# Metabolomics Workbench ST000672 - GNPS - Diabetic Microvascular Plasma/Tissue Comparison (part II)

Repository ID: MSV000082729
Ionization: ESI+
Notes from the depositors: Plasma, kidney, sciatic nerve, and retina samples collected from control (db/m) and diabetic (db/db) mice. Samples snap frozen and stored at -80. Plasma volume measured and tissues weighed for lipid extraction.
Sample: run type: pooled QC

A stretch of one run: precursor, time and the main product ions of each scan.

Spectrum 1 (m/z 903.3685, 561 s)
843.621 100
903.358 99
603.537 85
184.066 56
816.717 51
843.514 29
843.133 26
604.543 22
88.119 19
844.619 17
818.621 8
818.674 8
816.624 8
816.688 8
575.521 7

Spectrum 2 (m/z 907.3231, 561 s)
429.090 100
430.091 95
355.071 80
356.072 58
341.019 37
281.052 35
221.085 32
342.020 25
890.232 18
282.053 17
504.109 13
222.086 12
207.033 12
295.104 11
503.109 10
267.000 9
415.038 9
416.038 8
147.066 7
904.362 7
652.147 6
400.985 6

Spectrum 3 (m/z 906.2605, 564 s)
906.260 100
429.089 24
355.071 17
341.019 8
281.051 6
221.085 5
503.109 2
889.235 2
295.104 2
415.037 2
207.032 2
266.999 1
400.986 1
147.066 1
651.145 1
489.058 1
903.370 1
369.122 1
577.128 1

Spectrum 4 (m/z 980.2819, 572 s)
980.277 100
429.090 20
503.109 17
355.071 14
281.052 13
341.019 7
221.085 6
415.037 4
963.251 4
295.104 2
207.033 2
369.123 2
147.066 1
267.000 1
977.147 1
400.985 1
326.966 1
725.163 1
489.056 1

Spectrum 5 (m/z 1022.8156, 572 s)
1022.816 100
59.063 9
100.113 5

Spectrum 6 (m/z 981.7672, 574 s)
429.089 100
281.051 95
355.071 82
430.090 71
503.107 70
504.109 60
505.106 54
431.088 51
341.018 50
221.084 45
356.071 43
282.052 39
964.733 29
357.068 26
342.019 25
965.253 24
415.036 21
283.049 21
207.033 18
295.103 15
222.084 14
416.038 14

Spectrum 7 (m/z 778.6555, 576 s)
743.622 100
778.662 68
473.330 26
221.048 22
725.614 11
761.642 10
193.018 5
491.350 5
237.042 5
713.566 5
481.413 4
461.291 4
760.630 3

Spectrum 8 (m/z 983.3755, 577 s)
430.091 100
431.089 93
281.052 92
429.089 87
505.107 84
504.110 78
355.072 74
356.072 68
506.108 66
282.053 63
357.070 60
432.088 56
966.250 54
503.108 51
221.085 50
283.050 49
341.020 44
342.020 35
343.016 33
358.070 27
222.085 26
207.033 20

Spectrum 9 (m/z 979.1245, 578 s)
943.832 100
921.763 80
925.765 62
633.481 56
919.527 37
429.103 34
88.110 31
921.696 25

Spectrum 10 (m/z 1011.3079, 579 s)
1011.304 100
661.477 4
373.225 3
687.502 2
391.172 2
347.194 1
651.547 1

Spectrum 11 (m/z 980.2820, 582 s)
980.279 100
429.090 13
503.109 11
355.071 9
281.052 9
341.018 5
221.085 4
415.039 2
963.245 2
963.726 2
295.104 1
207.033 1
369.122 1
147.066 1
267.000 1
326.966 1
400.987 1

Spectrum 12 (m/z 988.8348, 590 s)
988.825 100
88.113 13
907.541 3
971.659 2
893.507 1
903.746 1
647.513 1
599.498 1
